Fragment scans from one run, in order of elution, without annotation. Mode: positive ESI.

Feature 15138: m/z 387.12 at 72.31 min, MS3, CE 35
+++ [above 50% of base peak]: [262.8830,281.1678]
++ [15-50%]: [126.8522,144.9911,233.0236,245.0500,265.0691]
+ [below 15%]: [118.9625,137.0693,168.9406,214.8413,223.1876,283.2039,369.3387]

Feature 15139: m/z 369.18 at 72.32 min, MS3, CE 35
+++ [above 50% of base peak]: [104.8473,153.9117,249.2720]
++ [15-50%]: [173.0667]

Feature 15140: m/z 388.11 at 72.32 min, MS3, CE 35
+++ [above 50% of base peak]: [263.9692]
++ [15-50%]: [126.9833,246.1284,263.0892,281.8203]
+ [below 15%]: [120.0256,144.8291,145.9749,234.1151,266.1571,280.6984,283.0775]

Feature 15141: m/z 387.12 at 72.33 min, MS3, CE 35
+++ [above 50% of base peak]: [127.0045,232.8920,281.0306]
++ [15-50%]: [214.9207,262.9155,369.1056]
+ [below 15%]: [157.1225,216.2899]

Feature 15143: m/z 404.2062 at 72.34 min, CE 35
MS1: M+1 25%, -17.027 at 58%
+++ [above 50% of base peak]: [387.0824]
+ [below 15%]: [386.4726]

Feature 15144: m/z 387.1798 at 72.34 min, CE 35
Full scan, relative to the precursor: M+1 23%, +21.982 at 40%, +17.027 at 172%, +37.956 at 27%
+++ [above 50% of base peak]: [263.0501,281.1099]
++ [15-50%]: [127.0673,265.0670,369.2545]
+ [below 15%]: [119.0097,137.0130,144.8961,202.9536,233.1003,245.1493]

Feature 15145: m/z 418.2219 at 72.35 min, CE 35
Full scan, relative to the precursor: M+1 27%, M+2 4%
+++ [above 50% of base peak]: [387.2107]
+ [below 15%]: [267.0032,281.0660,369.1789]

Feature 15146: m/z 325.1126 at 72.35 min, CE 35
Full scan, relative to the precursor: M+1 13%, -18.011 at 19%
+++ [above 50% of base peak]: [268.1414,269.1779,288.9602]
++ [15-50%]: [271.0686,307.1593]
+ [below 15%]: [144.8164,162.9051,195.0179,212.0248,222.7835,240.7550,247.1528,253.0309,258.2206,258.9478,265.2255,287.0648,287.9054,308.3857]

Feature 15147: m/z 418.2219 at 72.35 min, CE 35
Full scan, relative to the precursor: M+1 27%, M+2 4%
+++ [above 50% of base peak]: [387.6733,388.3240]
+ [below 15%]: [267.2307,268.2189,281.0034,282.1883,370.1503]

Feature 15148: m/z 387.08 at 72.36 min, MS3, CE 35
+++ [above 50% of base peak]: [263.0611,281.1156]
++ [15-50%]: [265.1016,369.3261]
+ [below 15%]: [118.9613,126.9950,136.7725,144.7073,155.3034,157.2885,214.5818,232.8640,245.0396,283.0552,348.8602]

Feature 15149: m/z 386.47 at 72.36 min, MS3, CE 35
+++ [above 50% of base peak]: [263.1956,271.4644]
++ [15-50%]: [232.8262,280.9890,308.4927,321.1469,342.4284]

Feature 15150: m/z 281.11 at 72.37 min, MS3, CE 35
+++ [above 50% of base peak]: [97.0377,263.0012]
++ [15-50%]: [119.0312]
+ [below 15%]: [136.9465,144.9079,214.7676,233.0175]

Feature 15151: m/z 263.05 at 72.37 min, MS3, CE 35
+++ [above 50% of base peak]: [245.1792]
++ [15-50%]: [119.0173,126.9543,232.9915]
+ [below 15%]: [191.1911,199.3975,203.2525]

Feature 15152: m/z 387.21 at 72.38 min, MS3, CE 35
+++ [above 50% of base peak]: [262.8791,281.0597]
++ [15-50%]: [127.0409,265.1696]
+ [below 15%]: [118.9263,136.8428,202.7170,214.8866,245.0377,261.6797,263.5825,310.4269,369.3193]

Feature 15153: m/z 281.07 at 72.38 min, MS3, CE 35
+++ [above 50% of base peak]: [262.9946]
++ [15-50%]: [109.0967,118.9615]
+ [below 15%]: [137.0953,214.6731,245.3141]

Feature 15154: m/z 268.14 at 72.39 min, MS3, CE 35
+++ [above 50% of base peak]: [212.1422]
+ [below 15%]: [165.7635,252.1077]

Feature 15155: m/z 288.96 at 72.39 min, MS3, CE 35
+++ [above 50% of base peak]: [213.1800,258.8956,271.0917]
++ [15-50%]: [126.9818,136.9817,205.1478,223.5098,225.2611,253.0791]

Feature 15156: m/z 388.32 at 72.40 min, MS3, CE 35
+++ [above 50% of base peak]: [118.9893,246.2452,263.0948,263.9918]
++ [15-50%]: [126.8921,127.9082,215.8488,265.0486,266.1387,280.9846,281.8744]
+ [below 15%]: [145.1709,214.7766,235.6960,370.2744]

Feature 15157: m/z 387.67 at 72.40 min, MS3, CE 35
+++ [above 50% of base peak]: [245.1326,263.9609,282.1161]
++ [15-50%]: [127.9787,136.8123,204.1825,221.1784,233.1119,266.1273,370.4821]
+ [below 15%]: [222.4844,234.1569]

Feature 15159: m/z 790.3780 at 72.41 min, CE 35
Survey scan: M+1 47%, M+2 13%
+++ [above 50% of base peak]: [587.2733,693.9769]
++ [15-50%]: [757.1970]

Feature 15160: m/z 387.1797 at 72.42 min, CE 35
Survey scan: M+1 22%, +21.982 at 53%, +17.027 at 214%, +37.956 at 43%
+++ [above 50% of base peak]: [281.1103]
++ [15-50%]: [118.9446,233.0482,262.9909,265.1821,369.2997]
+ [below 15%]: [126.9881,137.0309,144.9805,203.1220,231.1208,240.1987,244.9159,277.1434,297.0886,305.7992,309.2600,340.3392,350.9015]

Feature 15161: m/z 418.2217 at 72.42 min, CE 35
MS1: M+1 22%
+++ [above 50% of base peak]: [387.0932]
+ [below 15%]: [267.0838,281.1227,369.2114]

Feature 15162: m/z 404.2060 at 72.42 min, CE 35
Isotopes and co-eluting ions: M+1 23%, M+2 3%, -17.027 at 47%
+++ [above 50% of base peak]: [388.1764]
+ [below 15%]: [318.8892,370.2827,387.3901]

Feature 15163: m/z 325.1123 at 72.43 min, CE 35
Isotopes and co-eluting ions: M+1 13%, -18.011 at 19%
+++ [above 50% of base peak]: [269.2081,289.0137]
++ [15-50%]: [268.1109,271.0096,307.2241]
+ [below 15%]: [108.1401,144.8123,162.9044,199.1254,200.0328,222.8353,235.1800,246.7874,253.0002,259.3232,261.1218,287.9672]

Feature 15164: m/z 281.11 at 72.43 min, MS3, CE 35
+++ [above 50% of base peak]: [118.9517,136.7623,144.8072,262.9744]
++ [15-50%]: [127.1003]
+ [below 15%]: [96.6251,214.8648,232.7883]

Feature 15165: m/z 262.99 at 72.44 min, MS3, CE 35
+++ [above 50% of base peak]: [118.9922,232.9488,244.8510]
++ [15-50%]: [171.1259]

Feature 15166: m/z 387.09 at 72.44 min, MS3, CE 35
+++ [above 50% of base peak]: [263.0428,281.1295]
++ [15-50%]: [119.0227,127.0686,233.0638,265.1417]
+ [below 15%]: [122.9381,136.9761,144.9676,185.0269,214.7215,245.1346,283.3324,369.2199]

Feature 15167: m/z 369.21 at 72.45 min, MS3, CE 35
+++ [above 50% of base peak]: [233.1543,263.1963]

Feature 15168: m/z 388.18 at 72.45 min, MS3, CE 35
+++ [above 50% of base peak]: [184.9362,189.1244,263.1888,265.3002,282.2780]
++ [15-50%]: [232.7980,245.2516,264.3584,281.1851,370.4146]
+ [below 15%]: [119.2346,120.0019,220.8835,369.7245]

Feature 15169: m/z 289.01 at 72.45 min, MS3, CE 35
+++ [above 50% of base peak]: [222.8997,252.9611]
++ [15-50%]: [178.5042,202.9939,213.1345,270.9844]

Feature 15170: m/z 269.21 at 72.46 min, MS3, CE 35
+++ [above 50% of base peak]: [213.2398]
++ [15-50%]: [212.0901]
+ [below 15%]: [148.9026,183.1900,253.0525]

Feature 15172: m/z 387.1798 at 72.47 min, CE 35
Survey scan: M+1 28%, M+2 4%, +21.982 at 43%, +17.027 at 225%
+++ [above 50% of base peak]: [281.1270]
++ [15-50%]: [233.0463,245.0022,263.0433,265.2003,369.2517]
+ [below 15%]: [118.9496,126.9035,137.0113,144.8490,203.0884,283.2805,295.2340,296.8871,306.0554,320.2132,321.1985,341.1687,343.1935,351.3664,368.4552,370.2774]

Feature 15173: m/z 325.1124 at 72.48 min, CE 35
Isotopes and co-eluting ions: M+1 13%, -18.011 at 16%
+++ [above 50% of base peak]: [268.1428,269.2168,288.7982]
++ [15-50%]: [271.0148,307.1562]
+ [below 15%]: [144.8723,162.8344,211.0447,247.1919,251.0270,253.0520,258.0222,258.8683]

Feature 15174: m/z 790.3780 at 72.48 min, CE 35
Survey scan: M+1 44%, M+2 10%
+++ [above 50% of base peak]: [261.8768,404.1030,429.1549,703.2206]
++ [15-50%]: [380.4677]

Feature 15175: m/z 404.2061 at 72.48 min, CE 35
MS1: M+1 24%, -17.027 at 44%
+++ [above 50% of base peak]: [388.0866]
++ [15-50%]: [387.1747]
+ [below 15%]: [327.2671,338.4001,356.2455,370.2110,385.0633]

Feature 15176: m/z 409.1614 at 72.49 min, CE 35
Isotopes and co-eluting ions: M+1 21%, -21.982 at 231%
+++ [above 50% of base peak]: [289.1030]
++ [15-50%]: [390.3945,391.3391,392.3871]
+ [below 15%]: [169.0550,203.1250,250.0734,253.0354,265.2067,274.8756,290.3442,315.1802,319.0977,324.8899,337.9811,339.3481,362.3292,365.0568,367.3425,373.3931,379.2608,380.0506]

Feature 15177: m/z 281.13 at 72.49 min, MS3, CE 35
+++ [above 50% of base peak]: [263.2436]
++ [15-50%]: [118.9712,221.0971]
+ [below 15%]: [84.5643,126.9495,232.9215,244.9314]

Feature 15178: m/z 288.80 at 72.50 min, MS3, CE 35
+++ [above 50% of base peak]: [224.9553,261.1356]
++ [15-50%]: [121.2912]

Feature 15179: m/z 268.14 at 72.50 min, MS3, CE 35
+++ [above 50% of base peak]: [212.1007]
+ [below 15%]: [252.1101]

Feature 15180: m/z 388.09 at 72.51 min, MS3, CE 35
+++ [above 50% of base peak]: [266.1847,282.2010,369.1230,370.3570]
++ [15-50%]: [118.9042,119.9534,145.0092,244.9541,263.2112,264.0482,281.3268]
+ [below 15%]: [126.4582,265.1042,300.2399]

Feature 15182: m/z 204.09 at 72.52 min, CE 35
+++ [above 50% of base peak]: [113.9056,167.9518]
++ [15-50%]: [95.9235,125.9309,137.9907,144.0100,156.0340,185.9981]
+ [below 15%]: [96.9873,109.9990,126.9825,145.0311,149.9562,162.1673]

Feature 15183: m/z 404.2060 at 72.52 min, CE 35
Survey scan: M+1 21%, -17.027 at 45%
+++ [above 50% of base peak]: [388.0021]
+ [below 15%]: [195.0176,287.2682,337.3546,355.3323,356.2917,396.3817]

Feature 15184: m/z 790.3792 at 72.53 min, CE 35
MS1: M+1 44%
+++ [above 50% of base peak]: [772.2962]
++ [15-50%]: [572.2755,636.3469,729.9225,759.7013,781.9026]
+ [below 15%]: [309.1159,411.3317,540.2960,663.5812,712.6686]

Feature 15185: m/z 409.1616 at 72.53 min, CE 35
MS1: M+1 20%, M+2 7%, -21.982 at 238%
+++ [above 50% of base peak]: [289.0631,391.3158]
++ [15-50%]: [310.2503,337.0941,363.1466,379.2148,381.2547]
+ [below 15%]: [171.0958,194.1658,235.0935,256.1183,264.1840,276.9755,283.3056,294.9859,324.9103,341.3466,342.3113,347.3367,377.8871,392.0745,393.2762]

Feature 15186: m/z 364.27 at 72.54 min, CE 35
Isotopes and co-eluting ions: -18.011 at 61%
+++ [above 50% of base peak]: [275.1897,319.0325,346.3799]
++ [15-50%]: [136.9723,159.0999,164.9537,199.9017,203.0077,210.0905,224.1982,225.1590,238.2722,241.1480,273.9958,277.3076,297.2344,318.1321,328.8912,333.1733,347.2874,355.8223]
+ [below 15%]: [186.9357]

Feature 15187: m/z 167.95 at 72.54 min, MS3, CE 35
+++ [above 50% of base peak]: [109.9218,125.9662,150.0433]
++ [15-50%]: [138.0138]
+ [below 15%]: [79.8498,94.0502,98.0069,98.8942,108.0127,122.0026,124.0786,126.9700,140.0760]

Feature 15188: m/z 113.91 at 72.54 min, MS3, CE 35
+++ [above 50% of base peak]: [95.9080]

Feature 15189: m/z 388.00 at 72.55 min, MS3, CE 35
+++ [above 50% of base peak]: [232.8521,281.1523,282.2003,369.5685]
++ [15-50%]: [119.0077,126.9904,137.2458,185.0094,203.3002,215.6194,234.0327,262.9496,264.1396,284.3721,359.3026]
+ [below 15%]: [291.8644,325.9803]

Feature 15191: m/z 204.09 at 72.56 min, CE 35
+++ [above 50% of base peak]: [113.9940,167.8988]
++ [15-50%]: [95.9402,125.9161,138.0200,144.0492,155.9073,186.0585]
+ [below 15%]: [96.8885,150.0088]

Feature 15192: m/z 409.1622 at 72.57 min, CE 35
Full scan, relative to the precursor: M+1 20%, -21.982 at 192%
+++ [above 50% of base peak]: [289.1439,327.8026,391.2075]
++ [15-50%]: [319.3969,332.2365,341.8101,345.0764,379.4142]
+ [below 15%]: [219.2164,329.2271,368.3210]

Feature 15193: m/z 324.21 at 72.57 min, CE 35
+++ [above 50% of base peak]: [268.2452]
+ [below 15%]: [212.1714]

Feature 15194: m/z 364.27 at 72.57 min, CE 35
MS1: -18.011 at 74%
+++ [above 50% of base peak]: [203.1952,210.1072,223.9166,225.2205,259.1265,275.1650,328.8896,346.3228]
++ [15-50%]: [115.1554,148.8935,169.1315,173.1605,210.9474,238.2623,273.0316,274.2227,280.1478,283.1083,304.2474,307.2188,318.0840,347.0677]

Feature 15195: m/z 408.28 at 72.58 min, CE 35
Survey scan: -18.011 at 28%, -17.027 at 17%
+++ [above 50% of base peak]: [289.2618,372.8892,390.4449]
++ [15-50%]: [159.2024,195.0314,199.1122,269.0369,273.3037,291.2353,322.3831,329.1334,333.2253,336.3060,359.1995,380.9070,391.2445]
+ [below 15%]: [131.1096,234.7992,241.8107,248.9406,330.3660,348.3237]

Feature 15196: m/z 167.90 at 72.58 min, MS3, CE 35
+++ [above 50% of base peak]: [125.9130,149.9199]
++ [15-50%]: [109.9180,126.8816,139.9594]
+ [below 15%]: [68.8262,107.6272,121.9753,138.1565]

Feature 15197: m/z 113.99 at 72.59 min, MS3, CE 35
+++ [above 50% of base peak]: [95.8908]

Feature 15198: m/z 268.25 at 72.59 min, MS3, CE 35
+++ [above 50% of base peak]: [212.1059]
+ [below 15%]: [183.9238,252.2281]

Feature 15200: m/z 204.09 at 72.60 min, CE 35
+++ [above 50% of base peak]: [114.0160,167.9263]
++ [15-50%]: [138.0229,144.0072,186.1012]
+ [below 15%]: [84.9200,95.9525,126.0625,149.9062,155.9170]

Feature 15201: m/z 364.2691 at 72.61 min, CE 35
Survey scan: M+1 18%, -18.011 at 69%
+++ [above 50% of base peak]: [203.1342,346.1165,347.1106]
++ [15-50%]: [185.0356,209.8688,272.9591,274.1420,275.0573,328.8470,329.6744]
+ [below 15%]: [146.9491,149.1912,153.0424,181.1269,221.9674,243.2536,249.1533,277.0457,328.1235,339.1757]

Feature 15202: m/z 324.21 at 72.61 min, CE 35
+++ [above 50% of base peak]: [268.1046]
+ [below 15%]: [212.1040]

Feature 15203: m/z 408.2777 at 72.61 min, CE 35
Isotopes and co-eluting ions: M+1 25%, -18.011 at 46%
+++ [above 50% of base peak]: [289.1350,337.3643,355.2204,373.0428,390.4039]
++ [15-50%]: [279.2865,295.3292,322.1552,327.3315]
+ [below 15%]: [151.1333,182.9880,185.1748,239.0702,254.0767,265.2147,269.2276,305.1196,348.1838,377.1895,379.4231,391.2851,392.8676]

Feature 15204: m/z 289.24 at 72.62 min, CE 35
+++ [above 50% of base peak]: [271.1386]
++ [15-50%]: [126.9124,253.1259]
+ [below 15%]: [145.0230,171.0685,198.9902,204.9644,222.8873,235.1825,235.8790,243.1463,259.2521,280.0934,281.0021]

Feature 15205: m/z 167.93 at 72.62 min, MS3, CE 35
+++ [above 50% of base peak]: [125.9742,149.9442]
++ [15-50%]: [109.9655,137.9034]
+ [below 15%]: [96.0303,121.8981,127.0034,140.0992,156.2621]

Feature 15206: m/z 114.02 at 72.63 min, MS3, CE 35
+++ [above 50% of base peak]: [95.9171]

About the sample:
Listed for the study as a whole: food metagenome, blank sample
Acquired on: LTQ-FT (Thermo Fisher Scientific)
Run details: organism: food metagenome; food: Honey
Data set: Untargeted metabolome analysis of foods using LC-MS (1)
